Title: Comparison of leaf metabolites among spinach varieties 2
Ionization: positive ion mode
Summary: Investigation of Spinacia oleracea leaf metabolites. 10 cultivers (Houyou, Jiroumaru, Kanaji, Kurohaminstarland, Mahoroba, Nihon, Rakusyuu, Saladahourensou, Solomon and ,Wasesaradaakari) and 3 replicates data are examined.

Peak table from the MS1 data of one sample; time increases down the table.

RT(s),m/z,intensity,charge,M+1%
1348,235.181,1.2e5,-,-
1351,252.087,7.5e4,-,-
1353,691.054,5.2e4,-,-
1353,552.850,3.9e4,-,-
1355,415.216,9.6e4,-,-
1355,614.273,4.5e4,-,-
1355,552.845,3.8e4,-,-
1358,811.918,6.4e4,-,-
1358,457.208,4.3e4,-,-
1358,965.255,4.0e4,-,-
1362,235.181,1.3e5,-,-
1362,614.260,3.9e4,-,-
1363,601.271,4.0e4,-,-
1365,379.039,4.8e4,-,-
1373,552.826,4.2e4,-,-
1374,235.181,1.3e5,-,-
1374,614.249,4.3e4,-,-
1380,589.192,4.3e5,1,29
1380,624.229,8.1e4,-,-
1380,691.030,4.4e4,-,-
1382,1281.570,2.6e5,1,81
1382,1298.596,5.1e4,1,48
1382,690.987,5.0e4,-,-
1382,467.159,4.6e4,-,-
1384,1149.530,5.9e4,1,62
1384,979.271,5.5e4,-,-
1384,695.364,4.4e4,-,-
1386,665.282,6.7e4,-,-
1392,609.219,4.9e4,-,-
1395,810.915,3.9e5,-,-
1397,614.236,4.3e4,-,-
1403,691.018,4.2e4,-,-
1405,431.192,1.8e5,1,24
1405,448.218,7.6e4,-,-
1405,269.139,3.8e4,1,22
1407,695.293,5.0e4,1,37
1409,473.202,8.4e4,-,-
1410,291.098,4.6e4,-,-
1412,235.181,1.1e5,-,-
1414,541.281,3.8e4,-,-
1416,614.273,3.9e4,-,-
1419,540.947,8.0e4,-,-
1419,817.218,4.8e4,-,-
1421,691.044,4.4e4,-,-
1421,614.264,4.3e4,-,-
1423,1119.723,4.3e4,-,-
1425,810.414,4.5e5,1,38
1425,235.181,1.4e5,1,16
1430,847.229,1.6e5,1,40
1430,668.366,7.9e4,-,-
1438,693.277,5.2e4,1,27
1440,235.181,1.2e5,-,-
1442,677.282,5.3e4,-,-
1444,691.044,4.0e4,-,-
1446,979.446,5.5e4,2,108
1448,614.251,4.0e4,-,-
1455,691.010,4.1e4,-,-
1457,694.161,1.6e5,1,32
1457,1032.224,1.0e5,1,44
1457,1015.196,5.3e4,1,57
1457,485.109,5.2e4,1,25
1457,823.171,4.2e4,-,-
1457,677.135,4.2e4,-,-
1459,947.343,4.0e4,1,52
1463,614.249,4.4e4,-,-
1470,235.181,1.2e5,-,-
1481,544.203,9.9e4,-,-
1482,523.108,2.4e6,1,24
1482,1045.208,2.7e5,1,58
1482,261.554,7.6e4,-,-
1484,691.023,4.6e4,-,-
1484,552.818,4.2e4,-,-
1486,574.308,9.8e4,-,-
1490,679.298,1.3e5,1,38
1496,692.365,9.4e4,1,40
1496,614.261,4.7e4,-,-
1497,691.055,4.0e4,-,-
1501,541.281,4.1e4,-,-
1503,235.181,1.2e5,-,-
1511,679.297,1.1e6,1,35
1511,1118.720,7.6e4,1,63
1511,691.042,4.7e4,-,-
1515,614.236,4.1e4,-,-
1515,691.012,4.1e4,-,-
1520,541.281,4.0e4,-,-
1524,507.114,1.0e5,1,19
1524,763.282,3.8e4,-,-
1524,614.269,3.8e4,-,-
1527,235.181,1.3e5,-,-
1527,614.258,4.1e4,-,-
1531,691.034,5.1e4,-,-
1534,537.124,3.0e6,1,23
1534,1073.238,5.3e5,1,50
1534,268.562,1.0e5,2,19
1534,614.248,6.1e4,-,-
1534,552.825,5.2e4,-,-
1534,179.045,5.0e4,-,-
1534,394.879,4.6e4,-,-
1534,789.740,4.4e4,-,-
1534,1145.396,4.0e4,1,74
